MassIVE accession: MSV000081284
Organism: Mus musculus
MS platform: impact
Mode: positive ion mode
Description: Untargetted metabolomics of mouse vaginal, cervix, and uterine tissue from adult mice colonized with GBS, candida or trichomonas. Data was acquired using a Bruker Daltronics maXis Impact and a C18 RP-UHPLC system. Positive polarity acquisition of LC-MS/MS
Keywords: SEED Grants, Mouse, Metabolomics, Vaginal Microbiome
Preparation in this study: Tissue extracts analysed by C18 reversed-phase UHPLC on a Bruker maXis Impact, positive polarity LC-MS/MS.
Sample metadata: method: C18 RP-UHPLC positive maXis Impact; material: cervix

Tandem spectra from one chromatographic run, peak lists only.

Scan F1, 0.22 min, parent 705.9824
m/z Abund
90.9773 4
158.9636 19
226.9518 100
227.9570 4
294.9412 5
322.8896 4
362.9271 15
363.9237 3
384.8622 3
390.8745 3
430.9137 11
458.8636 3
526.8387 3
644.0063 5

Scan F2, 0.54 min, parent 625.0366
m/z Abund
475.9936 2
477.9897 4
540.0062 10
558.0181 3
622.0295 100
623.0319 18

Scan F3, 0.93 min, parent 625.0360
m/z Abund
455.9863 2
475.9930 2
477.9891 4
540.0060 10
558.0166 4
622.0292 100
623.0317 18

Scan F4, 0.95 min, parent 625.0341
m/z Abund
393.9700 2
475.9938 2
477.9892 4
540.0062 10
558.0169 4
622.0289 100
623.0320 18

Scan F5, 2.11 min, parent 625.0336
m/z Abund
393.9710 2
477.9892 4
540.0060 10
558.0165 3
622.0291 100
623.0319 18

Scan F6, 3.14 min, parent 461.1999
m/z Abund
98.0612 4
159.0674 4
202.1107 4
216.1243 5
459.1844 21
461.1986 100

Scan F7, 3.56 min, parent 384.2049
m/z Abund
84.0812 10
123.1159 10
163.0286 9
202.1064 13
331.2144 34
381.2013 11
381.7031 12
384.2048 100

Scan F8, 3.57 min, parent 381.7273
m/z Abund
89.0609 78
133.0849 72
143.0955 44
202.1083 57
218.0969 44
251.0806 88
277.0993 76
331.2154 44
359.1811 100
359.6823 55

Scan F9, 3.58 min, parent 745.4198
m/z Abund
622.0267 2
705.9856 3
745.4210 100

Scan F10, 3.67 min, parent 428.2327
m/z Abund
89.0605 11
133.0886 11
144.0791 5
145.0495 5
177.1132 5
189.0427 6
207.0553 3
403.2058 3
403.7074 5
425.2241 24
425.7261 15
426.2243 8
428.2312 100

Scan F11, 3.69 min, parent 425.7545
m/z Abund
89.0608 66
133.0885 72
202.1084 45
303.1105 34
313.1994 44
331.2178 100
403.2055 53

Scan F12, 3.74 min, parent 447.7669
m/z Abund
89.0606 100
123.1170 32
133.0852 72
144.0790 37
177.1125 42
202.1061 70
240.1142 48
262.1244 31
321.1253 30

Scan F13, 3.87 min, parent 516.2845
m/z Abund
86.0966 2
89.0615 5
133.0859 6
144.0799 4
177.1135 4
333.0636 8
385.0544 5
513.2785 18
513.7704 4
514.2720 2
516.2849 100

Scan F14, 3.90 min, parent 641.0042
m/z Abund
86.0971 4
120.0796 5
333.0632 100
334.0687 13
335.0735 3
602.0218 33
603.0268 6
622.0270 4

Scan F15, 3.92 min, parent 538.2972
m/z Abund
89.0590 8
110.0724 6
133.0859 7
144.0795 7
202.1125 5
535.2272 6
535.2841 12
535.7947 7
536.2783 5
538.2989 100

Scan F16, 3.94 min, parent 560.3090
m/z Abund
110.0715 5
129.1005 7
133.0860 5
166.0902 6
557.3022 10
557.7974 5
560.3103 100

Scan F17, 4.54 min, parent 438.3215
m/z Abund
81.0722 4
85.0653 5
123.1156 4
195.1396 22
202.1088 4
284.1825 3
298.1521 4
298.2020 45
299.2086 7
338.2319 100
339.2357 26
340.2415 4
420.3058 3
438.3206 67

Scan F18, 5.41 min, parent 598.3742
m/z Abund
102.0940 5
119.0854 21
184.1713 25
190.1073 6
230.1414 6
248.1500 9
324.1788 6
364.2126 11
382.2307 6
458.2614 11
459.2616 11
464.2937 5
498.2871 21
499.2902 12
598.3707 100

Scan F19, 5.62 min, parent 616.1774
m/z Abund
455.9910 1
475.9948 1
477.9931 1
498.1538 1
540.0089 3
543.1486 1
555.1694 2
557.0822 1
557.1633 25
558.0201 1
558.1662 11
559.1684 2
614.1839 7
616.1781 100

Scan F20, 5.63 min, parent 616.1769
m/z Abund
498.1538 1
540.0068 1
555.1716 2
556.1663 1
557.1646 29
558.0200 1
558.1672 11
559.1705 2
614.1801 7
616.1769 100

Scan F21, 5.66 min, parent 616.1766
m/z Abund
498.1521 1
543.1474 1
555.1668 2
556.1676 1
557.1639 31
558.1663 12
559.1689 2
614.1812 7
616.1771 100

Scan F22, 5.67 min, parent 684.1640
m/z Abund
437.1958 12
438.1927 6
498.1555 9
499.1540 6
519.1384 4
521.1389 55
522.1432 21
523.1434 4
539.1550 10
540.1503 5
550.1725 5
579.1484 9
580.1414 5
593.1667 7
594.1065 4
594.1689 62
595.1702 19
596.1708 9
612.1844 16
613.1824 10
638.1694 10
654.1689 12
655.1710 5
656.1675 100
657.0889 4
657.1735 44
658.1808 9

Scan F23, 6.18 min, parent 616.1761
m/z Abund
393.9712 1
413.9751 1
415.9666 1
455.9902 1
475.9923 1
477.9932 2
485.2097 1
498.1482 1
540.0093 3
543.1488 1
555.1635 1
556.1644 1
557.1633 27
558.0196 2
558.1668 12
559.1671 2
572.1478 3
573.1518 1
614.1799 7
616.1769 100

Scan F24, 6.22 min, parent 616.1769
m/z Abund
104.1075 1
351.9620 1
373.9602 1
393.9839 1
415.9760 1
455.9869 1
475.9901 1
477.9928 2
498.1488 1
499.1475 1
540.0103 5
543.1460 1
555.1756 1
557.0941 1
557.1635 27
558.0145 2
558.1683 11
559.1623 2
560.1597 1
572.1526 2
573.1005 1
573.1570 1
614.1814 9
616.1769 100

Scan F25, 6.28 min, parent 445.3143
m/z Abund
85.0308 18
144.1006 6
145.0520 8
442.3537 34
443.3555 15
445.3146 100

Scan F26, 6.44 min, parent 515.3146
m/z Abund
86.0957 3
104.1068 26
146.9828 16
184.0740 7
313.2721 17
314.2769 4
415.2228 2
459.2480 100
460.2529 16

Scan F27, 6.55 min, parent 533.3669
m/z Abund
104.1063 2
119.0880 2
184.0740 2
389.3080 12
390.3110 5
391.3153 2
533.3665 100

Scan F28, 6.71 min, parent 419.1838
m/z Abund
146.9806 10
285.1094 4
321.1443 17
341.1761 4
359.1882 5
360.1857 3
416.3078 6
419.1834 100

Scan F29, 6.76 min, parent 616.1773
m/z Abund
331.9578 3
351.9608 3
411.1736 3
415.9676 4
455.9858 3
475.9947 8
477.9949 12
540.0091 21
555.1816 3
557.1631 26
558.0061 5
558.1677 11
559.1714 3
614.1808 11
614.3332 8
616.1788 100

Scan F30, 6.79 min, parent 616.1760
m/z Abund
331.9531 5
351.9679 4
393.9705 8
415.9701 7
433.2940 7
455.9912 5
475.9937 10
477.9888 8
540.0041 20
557.1619 32
557.2827 5
558.0163 7
558.1655 10
614.1782 6
614.3403 8
616.1818 100

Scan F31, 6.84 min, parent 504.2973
m/z Abund
102.0915 7
222.0410 3
283.2639 100
284.2674 22
285.2707 3
380.3142 8
504.2989 28

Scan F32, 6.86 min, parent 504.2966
m/z Abund
102.0929 12
184.0744 3
206.0707 4
283.2638 100
284.2671 28
285.2745 3
341.3051 3
380.3187 3
504.2940 23

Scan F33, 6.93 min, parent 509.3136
m/z Abund
184.0748 8
283.2672 16
284.2675 7
339.2836 9
506.2944 5
507.2985 16
509.3141 100

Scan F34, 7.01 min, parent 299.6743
m/z Abund
86.0968 26
104.1062 57
112.9927 22
125.0012 29
136.9316 13
149.0134 20
154.9424 25
172.9550 13
180.9576 18
184.0725 100
185.0770 11
190.9662 15
192.9590 11
198.9683 12
210.9669 18
216.9809 21
228.9792 28
240.0984 11

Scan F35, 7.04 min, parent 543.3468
m/z Abund
86.0983 5
104.1077 34
146.9825 17
184.0720 2
341.3051 18
443.2576 2
487.2051 2
487.2798 100
488.2813 16

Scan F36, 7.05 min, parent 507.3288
m/z Abund
136.0524 4
309.2755 6
311.3004 6
461.2667 16
462.2686 6
507.3315 100

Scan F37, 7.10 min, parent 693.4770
m/z Abund
104.1070 3
184.0734 19
311.3009 5
693.4759 100

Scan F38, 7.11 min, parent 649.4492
m/z Abund
184.0734 21
618.1700 2
647.1934 5
647.4142 2
647.6954 3
649.4502 100

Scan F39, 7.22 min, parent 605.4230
m/z Abund
184.0741 10
311.2917 3
342.3098 4
605.4229 100

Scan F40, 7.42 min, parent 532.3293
m/z Abund
102.0920 18
311.2943 100
312.2997 25
313.3004 4
408.3416 4
409.3504 4
532.3264 32
